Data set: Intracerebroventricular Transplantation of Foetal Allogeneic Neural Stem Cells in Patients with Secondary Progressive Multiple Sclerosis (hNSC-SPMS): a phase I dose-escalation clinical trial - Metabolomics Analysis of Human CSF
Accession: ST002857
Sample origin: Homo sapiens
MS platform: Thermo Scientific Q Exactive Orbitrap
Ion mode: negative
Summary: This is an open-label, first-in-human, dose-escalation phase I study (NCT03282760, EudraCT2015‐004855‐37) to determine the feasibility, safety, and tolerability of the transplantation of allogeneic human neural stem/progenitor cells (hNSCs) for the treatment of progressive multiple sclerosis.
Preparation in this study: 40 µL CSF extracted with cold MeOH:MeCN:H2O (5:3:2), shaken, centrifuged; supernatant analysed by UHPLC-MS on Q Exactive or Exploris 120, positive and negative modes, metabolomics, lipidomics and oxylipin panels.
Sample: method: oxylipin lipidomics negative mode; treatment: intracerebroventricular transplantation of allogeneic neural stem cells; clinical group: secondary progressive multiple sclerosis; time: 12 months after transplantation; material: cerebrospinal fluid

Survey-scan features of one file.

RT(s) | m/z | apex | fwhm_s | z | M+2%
378 | 226.0982 | 2.3e4 | 5 | - | -
378 | 127.0389 | 2.3e4 | 2 | - | -
378 | 447.0639 | 2.1e4 | 7 | - | -
378 | 192.0846 | 2.0e4 | 3 | - | -
378 | 142.0147 | 2.8e4 | 32 | - | -
378 | 150.0741 | 2.7e4 | 39 | - | -
378 | 166.0692 | 2.1e4 | 2 | - | -
379 | 128.0116 | 2.4e4 | 10 | - | -
379 | 146.0461 | 2.2e4 | 5 | - | -
379 | 155.0896 | 2.2e4 | 5 | - | -
380 | 145.0585 | 2.3e4 | 5 | - | -
381 | 127.0389 | 2.3e4 | 9 | - | -
381 | 186.0413 | 2.2e4 | 5 | - | -
381 | 169.0147 | 2.2e4 | 10 | - | -
381 | 198.1241 | 2.0e4 | 2 | - | -
382 | 120.0079 | 2.4e4 | 3 | - | -
382 | 119.0431 | 2.2e4 | 11 | - | -
383 | 132.0320 | 2.0e4 | 2 | - | -
383 | 511.2336 | 2.4e4 | 6 | - | -
383 | 212.1034 | 2.0e4 | 3 | - | -
384 | 224.1035 | 2.0e4 | 6 | - | -
385 | 175.0252 | 2.1e4 | 6 | - | -
385 | 201.0663 | 2.3e4 | 9 | - | -
385 | 287.1513 | 2.3e4 | 7 | - | -
385 | 189.0410 | 2.4e4 | 10 | - | -
385 | 145.0585 | 2.0e4 | 3 | - | -
386 | 209.0826 | 2.4e4 | 11 | - | -
386 | 233.1291 | 2.4e4 | 12 | - | -
386 | 233.0927 | 2.3e4 | 4 | - | -
386 | 174.0411 | 3.0e4 | 26 | - | -
387 | 186.0413 | 2.2e4 | 13 | - | -
387 | 278.1509 | 2.1e4 | 3 | - | -
387 | 435.0820 | 2.3e4 | 3 | - | -
387 | 228.0774 | 2.2e4 | 18 | - | -
387 | 242.0553 | 2.7e4 | 22 | - | -
387 | 160.0699 | 2.4e4 | 24 | - | -
387 | 160.0387 | 2.0e4 | 6 | - | -
388 | 170.1176 | 2.8e4 | 15 | - | -
388 | 272.1506 | 2.5e4 | 6 | - | -
388 | 220.0723 | 2.3e4 | 42 | - | -
388 | 258.1246 | 2.3e4 | 9 | - | -
388 | 235.1448 | 2.1e4 | 2 | - | -
388 | 223.0729 | 2.1e4 | 4 | - | -
389 | 115.0136 | 2.5e4 | 42 | - | -
389 | 171.0430 | 2.5e4 | 14 | - | -
389 | 224.0934 | 2.5e4 | 32 | - | -
389 | 511.2336 | 2.3e4 | 10 | - | -
390 | 202.0729 | 2.6e4 | 36 | - | -
390 | 120.0078 | 2.2e4 | 5 | - | -
390 | 119.0432 | 2.2e4 | 5 | - | -
390 | 233.0927 | 2.0e4 | 4 | - | -
390 | 212.1035 | 2.3e4 | 5 | - | -
390 | 160.0616 | 2.2e4 | 22 | - | -
391 | 198.0414 | 2.8e4 | 45 | - | -
391 | 224.1036 | 2.1e4 | 5 | - | -
391 | 114.0740 | 2.0e4 | 4 | - | -
391 | 112.0754 | 2.5e4 | 2 | - | -
391 | 196.0720 | 2.5e4 | 34 | - | -
391 | 225.1603 | 2.4e4 | 12 | - | -
391 | 155.0896 | 2.3e4 | 12 | - | -
391 | 242.0933 | 2.3e4 | 2 | - | -
392 | 186.0301 | 2.3e4 | 5 | - | -
392 | 223.0728 | 2.0e4 | 4 | - | -
392 | 163.0696 | 2.4e4 | 23 | - | -
393 | 159.0401 | 3.1e4 | 4 | - | -
393 | 225.0884 | 2.3e4 | 9 | - | -
394 | 148.0584 | 2.4e4 | 11 | - | -
394 | 128.0116 | 2.3e4 | 8 | - | -
394 | 108.0077 | 2.2e4 | 9 | - | -
394 | 431.1232 | 2.0e4 | 6 | - | -
395 | 214.0617 | 2.6e4 | 9 | - | -
395 | 126.0184 | 2.5e4 | 18 | - | -
395 | 511.1161 | 2.2e4 | 5 | - | -
397 | 166.0692 | 2.3e4 | 5 | - | -
397 | 265.1479 | 2.4e4 | 8 | - | -
397 | 214.1085 | 2.2e4 | 4 | - | -
398 | 200.0459 | 2.5e4 | 40 | - | -
398 | 447.0825 | 2.2e4 | 2 | - | -
398 | 245.9835 | 2.0e4 | 5 | - | -
398 | 209.0826 | 2.3e4 | 9 | - | -
398 | 117.0081 | 2.1e4 | 5 | - | -
398 | 258.1354 | 2.1e4 | 7 | - | -
398 | 159.0402 | 2.7e4 | 2 | - | -
398 | 227.1031 | 2.6e4 | 32 | - | -
398 | 235.1447 | 2.5e4 | 9 | - | -
398 | 112.0754 | 2.4e4 | 8 | - | -
398 | 233.1291 | 2.2e4 | 9 | - | -
399 | 253.1194 | 2.8e4 | 40 | - | -
399 | 267.1351 | 2.3e4 | 4 | - | -
399 | 258.1247 | 2.1e4 | 8 | - | -
400 | 212.1035 | 2.4e4 | 5 | - | -
400 | 189.0852 | 2.2e4 | 9 | - | -
400 | 272.1505 | 2.6e4 | 18 | - | -
401 | 242.0555 | 2.6e4 | 6 | - | -
401 | 189.0410 | 2.3e4 | 5 | - | -
401 | 119.0431 | 2.3e4 | 4 | - | -
401 | 201.1027 | 2.1e4 | 7 | - | -
402 | 120.0078 | 2.4e4 | 2 | - | -
402 | 171.0430 | 2.2e4 | 7 | - | -
402 | 278.1509 | 2.1e4 | 4 | - | -
402 | 186.0413 | 2.9e4 | 13 | - | -
402 | 511.2337 | 2.3e4 | 13 | - | -
402 | 117.0081 | 2.1e4 | 3 | - | -
403 | 257.1043 | 2.7e4 | 38 | - | -
403 | 224.1035 | 2.0e4 | 10 | - | -
404 | 159.0398 | 2.7e4 | 3 | - | -
404 | 235.1447 | 2.2e4 | 4 | - | -
404 | 240.0635 | 5.7e4 | 36 | - | -
404 | 190.0865 | 2.4e4 | 4 | - | -
404 | 242.0934 | 2.2e4 | 5 | - | -
405 | 267.1352 | 3.1e4 | 4 | - | -
405 | 233.1291 | 2.6e4 | 11 | - | -
405 | 263.1402 | 2.6e4 | 4 | - | -
405 | 270.1542 | 2.4e4 | 4 | - | -
405 | 108.0077 | 2.4e4 | 6 | - | -
406 | 228.0775 | 2.6e4 | 19 | - | -
406 | 202.1079 | 2.1e4 | 4 | - | -
406 | 157.0761 | 2.0e4 | 3 | - | -
406 | 214.1083 | 2.1e4 | 6 | - | -
406 | 233.0928 | 2.1e4 | 6 | - | -
406 | 189.0852 | 2.0e4 | 3 | - | -
407 | 226.0982 | 2.4e4 | 29 | - | -
407 | 112.0754 | 2.2e4 | 6 | - | -
407 | 117.0081 | 2.2e4 | 2 | - | -
408 | 115.0136 | 2.3e4 | 16 | - | -
408 | 172.0381 | 2.3e4 | 19 | - | -
408 | 179.0453 | 2.7e4 | 62 | - | -
408 | 116.9272 | 2.2e4 | 7 | - | -
409 | 287.1514 | 2.0e4 | 5 | - | -
409 | 193.0724 | 2.0e4 | 7 | - | -
409 | 266.1511 | 2.1e4 | 9 | - | -
411 | 205.0613 | 2.5e4 | 16 | - | -
411 | 202.0729 | 2.2e4 | 4 | - | -
411 | 245.9834 | 2.1e4 | 4 | - | -
411 | 224.0934 | 2.0e4 | 2 | - | -
412 | 187.9410 | 2.9e4 | 26 | - | -
413 | 117.0081 | 2.1e4 | 5 | - | -
413 | 148.0585 | 2.1e4 | 10 | - | -
413 | 136.0756 | 2.1e4 | 7 | - | -
413 | 202.1079 | 2.0e4 | 5 | - | -
414 | 215.0821 | 2.3e4 | 4 | - | -
414 | 223.0727 | 2.2e4 | 3 | - | -
414 | 119.0432 | 2.2e4 | 9 | - | -
414 | 171.0430 | 2.1e4 | 4 | - | -
415 | 201.1027 | 2.2e4 | 4 | - | -
415 | 186.0301 | 2.2e4 | 15 | - | -
415 | 235.1447 | 2.5e4 | 10 | - | -
415 | 214.0617 | 2.4e4 | 16 | - | -
415 | 233.0927 | 2.3e4 | 4 | - | -
415 | 265.1479 | 2.5e4 | 13 | - | -
415 | 271.1201 | 2.1e4 | 5 | - | -
416 | 212.1035 | 2.6e4 | 11 | - | -
416 | 186.0413 | 2.4e4 | 5 | - | -
416 | 145.0585 | 2.4e4 | 3 | - | -
416 | 267.1352 | 2.2e4 | 9 | - | -
416 | 262.1197 | 2.2e4 | 5 | - | -
416 | 114.0740 | 2.3e4 | 6 | - | -
417 | 223.0728 | 2.2e4 | 2 | - | -
417 | 142.0147 | 2.1e4 | 3 | - | -
417 | 214.1085 | 2.1e4 | 9 | - | -
